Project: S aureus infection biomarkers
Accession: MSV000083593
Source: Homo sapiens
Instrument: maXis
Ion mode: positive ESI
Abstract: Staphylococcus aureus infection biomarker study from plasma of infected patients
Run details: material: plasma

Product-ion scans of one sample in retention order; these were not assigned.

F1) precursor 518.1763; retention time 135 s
tall (over 25%) | 298.1547	342.1452	343.1449
medium (5 to 25%) | 142.0487	178.0840	180.0956	241.0967	255.1122	281.1317	299.1500	324.1264

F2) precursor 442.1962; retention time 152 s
tall (over 25%) | 195.0909	266.1654
medium (5 to 25%) | 209.1055	223.1212	250.1367	266.1190	267.1658
short (up to 5%) | 108.0370	147.0465	193.1219	206.0254	221.1183	235.1218	243.0984	262.0158	291.9159	303.1418	323.2324

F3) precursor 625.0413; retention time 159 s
tall (over 25%) | 622.0300	623.0322
medium (5 to 25%) | 477.9877	540.0060	558.0167
short (up to 5%) | 245.9344	287.9415	289.9417	290.9232	329.9582	331.9545	351.9568	393.9705	413.9763	415.9720	455.9868	457.9838	475.9929	476.9932	478.9936	541.0078	559.0187

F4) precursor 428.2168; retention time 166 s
tall (over 25%) | 195.0920	266.1629
medium (5 to 25%) | 196.0978	209.1071	264.1491	267.1653
short (up to 5%) | 81.0332	97.0296	202.0967	203.0922	204.9805	210.1049	223.1227	235.1161	236.1324	294.9904	428.2200

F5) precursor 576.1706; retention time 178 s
tall (over 25%) | 165.0178	183.0274	285.0743	461.1067
medium (5 to 25%) | 116.0694	283.0544	286.0774	462.1082
short (up to 5%) | 127.0508	141.0264	164.9759	166.0236	167.0373	179.0355	182.9908	184.0312	191.0323	286.0247	287.0842	331.2200	347.1847	463.1028

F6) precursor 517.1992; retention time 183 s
tall (over 25%) | 262.1003	305.1454	323.1545	341.1651
medium (5 to 25%) | 109.0445	113.0244	121.0441	123.0194	166.0593	182.0588	222.0669	235.1007	240.0816	260.0829	261.0768	263.1025	278.0912	306.1439	324.1566	342.1646	394.1383	517.1962

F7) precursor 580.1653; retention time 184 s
tall (over 25%) | 165.0176	183.0259	315.0872
medium (5 to 25%) | 129.0935	141.0223	151.0772	166.0224	315.0154	316.0867
short (up to 5%) | 137.0602	192.0415	297.0628	298.0768	316.0332	317.0842	415.3955	461.1147

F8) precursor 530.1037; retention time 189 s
tall (over 25%) | 138.0535	170.0264	354.0706
medium (5 to 25%) | 110.0597	126.0537	139.0586	172.0244	185.0530	321.0915	355.0727	356.0618	530.0997
short (up to 5%) | 108.0472	111.0657	136.0513	137.0559	156.0677	171.0356	217.0807	231.0369	320.0811	322.0917

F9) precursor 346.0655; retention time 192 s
tall (over 25%) | 217.0227
medium (5 to 25%) | 130.0473	218.0249
short (up to 5%) | 84.0406	119.0828	137.0939	149.0143	150.0239	167.0277	182.0115	184.0426	197.0166	219.0227	254.1131

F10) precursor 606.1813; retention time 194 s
tall (over 25%) | 165.0185	183.0269	315.0853
medium (5 to 25%) | 297.0800	315.0218	316.0861
short (up to 5%) | 116.0690	120.0805	129.0964	137.0625	151.0439	151.0789	166.0310	167.0260	184.0358	185.0859	191.0359	317.0964	413.9882	427.0089	491.1144	492.1118

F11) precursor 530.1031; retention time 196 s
tall (over 25%) | 138.0534	170.0283	354.0741
medium (5 to 25%) | 110.0631	126.0539	185.0490	321.0931	355.0760	356.0652
short (up to 5%) | 102.0522	108.0470	110.0400	126.0309	136.0454	139.0545	156.0635	181.0629	217.0908	239.0927	320.0576	337.0761	338.0642

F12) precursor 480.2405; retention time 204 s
tall (over 25%) | 173.0945	203.0699	341.2095	359.2191
medium (5 to 25%) | 119.0813	129.1008	131.0872	145.0945	147.0758	175.1145	176.1141	181.0996	199.1092	204.0735	205.1198	243.1733	283.1660	304.1549	305.1869	323.1980	342.2108	360.2240

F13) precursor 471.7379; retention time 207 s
tall (over 25%) | 110.0712	132.1030	159.0891	165.0739	296.1494	306.1184	324.1432	435.1773
medium (5 to 25%) | 111.0734	130.0640	170.0587	173.1282	195.0863	217.1009	278.1213	297.1566	307.1164	316.1288	325.1444	350.1607	425.1780	453.1836

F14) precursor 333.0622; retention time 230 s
tall (over 25%) | 213.1022	226.0738	241.0957
medium (5 to 25%) | 198.0796	200.0985	212.0972	225.0688	227.0777	227.1162	229.0989	239.0829	240.0896	242.1006	255.1123	256.1117	257.1259	283.1078
short (up to 5%) | 170.0999	185.1058	185.1252	199.0885	228.0851

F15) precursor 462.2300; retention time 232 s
tall (over 25%) | 341.2103
medium (5 to 25%) | 107.0845	187.1106	342.2149
short (up to 5%) | 119.0818	143.0866	145.0968	149.0981	161.0917	163.1115	165.0925	169.1005	173.0948	203.0695	205.1265	206.1278	283.1701	284.1747	288.1631	305.1876	323.1992	343.2148

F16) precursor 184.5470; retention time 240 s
tall (over 25%) | 137.0157	138.0549	154.0492	165.0111	166.0188
medium (5 to 25%) | 93.0452	110.0595	134.0466	136.0372	138.0227	139.0129	152.0715	164.9900	167.0046	167.0238
short (up to 5%) | 106.0638	109.0513	110.0055	122.0609	133.0400	139.0564	168.0136

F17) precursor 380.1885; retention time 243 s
tall (over 25%) | 123.0551	166.0863	169.0616	343.1638
medium (5 to 25%) | 136.0751	164.0709	198.1098	211.1199	269.1295	272.1385	273.1429	283.1416	301.1523	331.2135	344.1682	345.1720
short (up to 5%) | 170.0650	197.1044	199.1168	258.1234	271.1312	307.1419

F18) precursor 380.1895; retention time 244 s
tall (over 25%) | 123.0541	169.0603	343.1636
medium (5 to 25%) | 136.0743	164.0685	166.0834	180.0991	269.1264	272.1398	273.1472	283.1501	344.1672
short (up to 5%) | 124.0601	149.0249	211.1247	216.1082	225.1400	270.1362	274.1498	284.1411	285.1588	345.1695

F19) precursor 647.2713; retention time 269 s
tall (over 25%) | 253.0961	271.1057	299.1372	301.1171	313.1171	329.1480	331.1280
medium (5 to 25%) | 243.1099	255.1120	281.0912	283.1079	285.1208	299.1031	300.1365	314.1164	315.1288	327.1341	330.1490	554.2466	555.2421	629.2520	647.2704

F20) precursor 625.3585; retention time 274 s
tall (over 25%) | 622.0292	623.0319
medium (5 to 25%) | 477.9880	540.0075
short (up to 5%) | 289.9428	331.9557	351.9602	393.9682	395.2914	413.9765	414.9711	415.9705	455.9898	475.9960	478.9897	541.0076	558.0181	559.0151

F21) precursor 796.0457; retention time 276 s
tall (over 25%) | 530.9301	531.9297
medium (5 to 25%) | 129.0981	216.0965	243.1359	361.9746	554.2413	555.2479	557.1152	560.2642	619.9883	620.0145	621.0083
short (up to 5%) | 136.0746	183.1442	235.0752	366.2129	378.1233	556.2528	575.1133	616.6549	747.3890

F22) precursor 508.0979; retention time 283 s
tall (over 25%) | 246.9254	250.0623	419.0124	505.2968
medium (5 to 25%) | 134.0697	171.0797	175.0381	184.0757	209.1014	209.1165	220.1002	247.9299	249.0584	251.0676	253.0744	263.0748	292.1047	376.9637	378.9839	420.0230	437.0268	508.1044

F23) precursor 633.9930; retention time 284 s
tall (over 25%) | 385.3063	461.3223
medium (5 to 25%) | 129.0897	161.1305	227.1789	253.1941	367.2950	368.3073	386.3083	403.3222	462.3254	479.3343	633.9844
short (up to 5%) | 93.0741	141.0177	159.1187	213.1609	215.1756	241.1992	323.2608	386.2689	387.3182

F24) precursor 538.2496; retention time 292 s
tall (over 25%) | 538.2540
medium (5 to 25%) | 502.2464	520.2457	521.2465
short (up to 5%) | 161.1418	210.1281	503.2391	522.2482	529.2284	530.2528

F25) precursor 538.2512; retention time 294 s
tall (over 25%) | 538.2485
medium (5 to 25%) | 502.2364	520.2391
short (up to 5%) | 503.2321	521.2438

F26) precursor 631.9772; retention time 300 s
tall (over 25%) | 372.8214	381.3096
medium (5 to 25%) | 141.0173	145.1017	171.0806	299.1251	345.1444	346.1471	373.8238	382.3166	398.8315	399.3244	538.2483	631.9779
short (up to 5%) | 107.0824	189.1601	227.0810	241.0934	253.1940	363.3079	364.3008	373.7941

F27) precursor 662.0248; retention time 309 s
tall (over 25%) | 662.0264
medium (5 to 25%) | 100.1115	101.1151	103.0557	113.0677	120.0774	129.1032	130.0497	148.0758	223.1539	249.0488	297.1320	315.1270	398.8273	512.1754

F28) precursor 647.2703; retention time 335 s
tall (over 25%) | 299.1379
medium (5 to 25%) | 190.0848	205.0958	255.1107	286.1295	300.1420	301.1172	327.1307	329.1469	413.1667	441.1644	443.1779	647.2690
short (up to 5%) | 162.0877	271.1122	271.1367	273.1187	285.1187	326.1247	331.1290	442.1617	444.1781

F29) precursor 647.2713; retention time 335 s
tall (over 25%) | 299.1372
medium (5 to 25%) | 190.0861	205.0972	255.1138	286.1298	300.1421	301.1193	327.1339	329.1485	441.1670	443.1807	647.2703
short (up to 5%) | 271.1062	273.1165	285.1185	287.1365	317.1108	326.1235	413.1760	442.1641	444.1797	515.2292

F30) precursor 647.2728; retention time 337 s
tall (over 25%) | 299.1381
medium (5 to 25%) | 190.0857	200.1444	205.0968	226.0898	233.0919	239.1193	255.1099	271.1103	286.1312	300.1382	301.1188	317.1118	327.1407	344.1602	361.1375	381.1404	441.1597	443.1665	444.2004	520.2151	645.2925

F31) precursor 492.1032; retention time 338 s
tall (over 25%) | 201.0903	246.9237	421.0276
medium (5 to 25%) | 159.0438	247.9237	422.0392	492.0986
short (up to 5%) | 81.0710	141.0195	160.0385	182.1256	184.0663	202.0916	234.0741	248.0744	248.9301	249.0398	272.9340	274.9489	307.1241	342.9879

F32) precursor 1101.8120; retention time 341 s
tall (over 25%) | 120.0784	136.0744	248.1237	398.2001	416.2126
medium (5 to 25%) | 129.1007	130.0507	147.0752	169.0937	173.1251	216.0960	230.1135	249.1251	270.1443	311.1397	376.1854	379.1759	417.2132	440.2137	544.2723	556.2751	702.3367

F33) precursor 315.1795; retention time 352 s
tall (over 25%) | 125.0217	167.0320
medium (5 to 25%) | 111.0422	126.0261	139.0379	168.0355
short (up to 5%) | 93.0371	95.0440	97.0147	97.0303	97.0561	98.9825	105.0703	121.0311	127.0249	141.0565	143.0425	155.0805	169.0453	218.8630	220.9720	281.1907

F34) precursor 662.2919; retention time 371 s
tall (over 25%) | 313.1533
medium (5 to 25%) | 184.0719	190.0829	255.1114	299.1375	300.1504	314.1565	315.1346	341.1443	455.1775	457.1960	662.2916
short (up to 5%) | 84.0803	205.0955	239.1176	283.1115	297.1242	298.1333	311.1360	329.1486	383.1573	425.1607

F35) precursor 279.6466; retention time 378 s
tall (over 25%) | 124.9992	184.0719	190.9603	216.9783
medium (5 to 25%) | 104.1071	105.1102	112.9911	118.9176	131.0008	136.9289	149.0105	154.9428	162.9455	172.9536	180.9594	181.0231	185.0747	192.9563	198.9672	210.9664	228.9813	254.9925

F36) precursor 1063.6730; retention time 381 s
tall (over 25%) | 104.1065	184.0727	483.2491	520.3387	521.3430	542.3212	544.3392
medium (5 to 25%) | 484.2532	502.3290	543.3226	545.3439	1063.6687
short (up to 5%) | 105.1087	258.1079	503.3337	520.2443	522.3431	526.3301	534.3550	544.2299	546.3438	1061.6697

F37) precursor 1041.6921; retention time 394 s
tall (over 25%) | 184.0729	496.3407	546.3567	547.3608
medium (5 to 25%) | 104.1066	478.3303	497.3441	1041.6921
short (up to 5%) | 105.1109	185.0767	258.1120	479.3319	498.3479	510.3595	518.3234	528.3472	529.3475	548.3622	560.3701	599.4442

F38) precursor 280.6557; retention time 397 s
tall (over 25%) | 104.1100	136.9290	184.0746	190.9648	216.9786
medium (5 to 25%) | 86.0961	98.9829	104.0727	118.9196	125.0002	133.9919	135.9292	149.0144	154.9367	167.0191	172.9517	181.0250	185.0764	189.0411	198.9678	228.9772	239.9977

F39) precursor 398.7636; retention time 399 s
tall (over 25%) | 337.2041	338.2068
medium (5 to 25%) | 124.9973	163.0171	165.0055	175.0249	180.9587	184.0703	216.9843	313.2056	318.1629	319.1900	331.2170	339.2003	341.1617	341.1960	355.2190	360.2356
short (up to 5%) | 106.9904	198.0049	357.2380	379.3131

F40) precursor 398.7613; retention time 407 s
tall (over 25%) | 184.0724	319.1956	337.2068
medium (5 to 25%) | 124.9983	131.9708	163.0161	164.0214	181.0197	216.9784	313.2079	317.1763	320.1973	331.2130	337.1375	338.2069	339.2151	355.2187
short (up to 5%) | 93.0677	119.0794	154.9396	256.0826	262.2461

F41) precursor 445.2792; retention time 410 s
tall (over 25%) | 151.0735	167.0685	169.0472	195.0639	223.0582
medium (5 to 25%) | 121.0633	123.0787	141.0547	149.0569	168.0738	169.0847	177.0535	179.0694	193.0468	196.0649	197.0787	213.0751	221.0430	224.0601	241.0710
short (up to 5%) | 239.0515	337.2028

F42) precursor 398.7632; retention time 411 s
tall (over 25%) | 337.2060
medium (5 to 25%) | 124.9984	163.0144	184.0747	216.9777	313.2121	319.1884	331.2133	338.2131	355.2195
short (up to 5%) | 115.9592	132.0795	166.0627	198.9728	207.1803	239.2348	320.2008	323.2073	337.1463	338.1616	339.2098	365.2031

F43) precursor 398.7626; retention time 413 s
tall (over 25%) | 319.1936	337.2061
medium (5 to 25%) | 86.0967	125.0013	163.0129	181.0237	184.0732	216.9740	313.2095	320.2025	331.2135	338.2082	339.2070	355.2162	360.2182
short (up to 5%) | 137.0014	158.0258	179.0262	198.9675	317.1843	334.9388	396.2858

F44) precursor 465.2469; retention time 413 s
tall (over 25%) | 246.9281	465.2436
medium (5 to 25%) | 201.0884	265.0584	290.9503	292.3004	310.3137	409.1876
short (up to 5%) | 121.0628	155.0119	184.0683

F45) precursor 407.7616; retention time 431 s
tall (over 25%) | 184.0714	264.2694	335.1686
medium (5 to 25%) | 86.0950	96.0881	125.0006	157.0121	163.0139	167.0045	174.9962	185.0100	189.0058	194.9931	195.0367	199.0247	202.9702	203.0245	255.0774	281.0911	333.1529	334.1697	352.1730

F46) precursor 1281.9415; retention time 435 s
tall (over 25%) | 184.0734	524.3734	758.5746
medium (5 to 25%) | 104.1067	185.0771	525.3765	759.5779	760.5829	1281.9431
short (up to 5%) | 506.3636	526.3815	538.3898	861.6779

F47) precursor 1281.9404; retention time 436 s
tall (over 25%) | 184.0730	524.3749	758.5718
medium (5 to 25%) | 104.1066	185.0762	525.3768	759.5778	1281.9373
short (up to 5%) | 198.0872	506.3628	525.3128	526.3788	546.3503	760.5775	780.5495	781.5576

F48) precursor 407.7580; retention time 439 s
tall (over 25%) | 124.9988	163.0139	184.0735	189.0053	335.1679
medium (5 to 25%) | 86.0982	102.0922	157.0094	164.0114	174.9903	176.9854	185.0055	187.0038	199.0266	203.0182	217.0253	239.0509	255.0679	257.9981	264.2729	333.1640	334.1617

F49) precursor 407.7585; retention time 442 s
tall (over 25%) | 125.0005	163.0141	184.0730	189.0063
medium (5 to 25%) | 86.0938	121.1016	143.0023	161.0124	166.9881	174.9876	181.0273	183.0293	185.0124	199.0236	203.0205	225.0389	262.2520	264.2682	333.1556	334.1686	335.1632	353.1695

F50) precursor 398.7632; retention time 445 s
tall (over 25%) | 319.1939	337.2058
medium (5 to 25%) | 86.0987	125.0007	163.0146	184.0731	216.9786	331.2158	338.2096	355.2171
short (up to 5%) | 98.9857	133.9799	198.9713	283.2572	311.2935	313.1993	314.2085	320.1954	332.2231	339.2211	341.2033	349.2208

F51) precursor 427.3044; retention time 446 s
tall (over 25%) | 337.2072	427.3047
medium (5 to 25%) | 163.0151	319.1884
short (up to 5%) | 139.0106	180.9618	181.0228	184.0739	189.0062	216.9797	258.0491	262.2497

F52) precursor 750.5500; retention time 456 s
tall (over 25%) | 184.0745	361.2758
medium (5 to 25%) | 124.9978	133.0869	133.1023	146.9802	149.0961	185.0786	186.0802	203.1788	330.2803	362.2776	364.2580	387.2918	389.3050	391.2792	478.3288	570.5275
short (up to 5%) | 91.0580	109.1022	131.0862	157.1022

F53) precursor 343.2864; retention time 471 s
tall (over 25%) | 184.0723	264.2688
medium (5 to 25%) | 98.9835	125.0007	185.0761	265.2740
short (up to 5%) | 86.0977	135.1162	162.9924	187.0824	236.2412	263.2560

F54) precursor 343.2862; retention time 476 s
tall (over 25%) | 184.0742	264.2701
medium (5 to 25%) | 124.9988	185.0730	265.2690
short (up to 5%) | 86.0958	98.9853	104.1080	105.0702	126.0059	184.1108	236.2400

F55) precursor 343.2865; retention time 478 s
tall (over 25%) | 184.0731	264.2682
medium (5 to 25%) | 98.9842	124.9989	185.0755	265.2727
short (up to 5%) | 86.0933	110.0949	256.2658

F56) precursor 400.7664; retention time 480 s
tall (over 25%) | 184.0727
medium (5 to 25%) | 124.9996	163.0122	181.0497	185.0764	258.0010	264.2695	272.9929	337.2044	338.2075
short (up to 5%) | 86.0958	169.0820	172.0249	195.0661	197.0825	207.0734	208.0272	222.0414	236.0559	273.0144	273.9986	331.2174

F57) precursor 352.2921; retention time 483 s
tall (over 25%) | 184.0730	264.2686
medium (5 to 25%) | 124.9989	265.2725
short (up to 5%) | 86.0956	98.9827	185.0781	236.2358	237.2381	256.2632

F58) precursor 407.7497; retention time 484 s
tall (over 25%) | 124.9985	184.0747
medium (5 to 25%) | 118.9793	163.0155	170.9962	174.9899	176.9874	181.0239	185.0132	189.0047	262.2523	264.2686	334.1751	335.1685
short (up to 5%) | 86.1002	140.9792	172.9896	186.0132	190.9985	195.0671	203.0195	272.9975

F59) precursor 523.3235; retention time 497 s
tall (over 25%) | 184.0729	523.3256
medium (5 to 25%) | 467.2543	521.3086
short (up to 5%) | 121.1039	147.1170	183.0302	184.0389	185.0720	193.0608	243.9628	260.2406	262.0693	264.2701	287.1523	301.1534	318.1570	393.1834	465.2451	466.2519	468.2523	503.4082

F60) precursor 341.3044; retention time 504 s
tall (over 25%) | 184.0733	264.2704
medium (5 to 25%) | 89.0624	95.0820	103.0678	125.0015	236.2366	256.2674	262.2541	341.3051
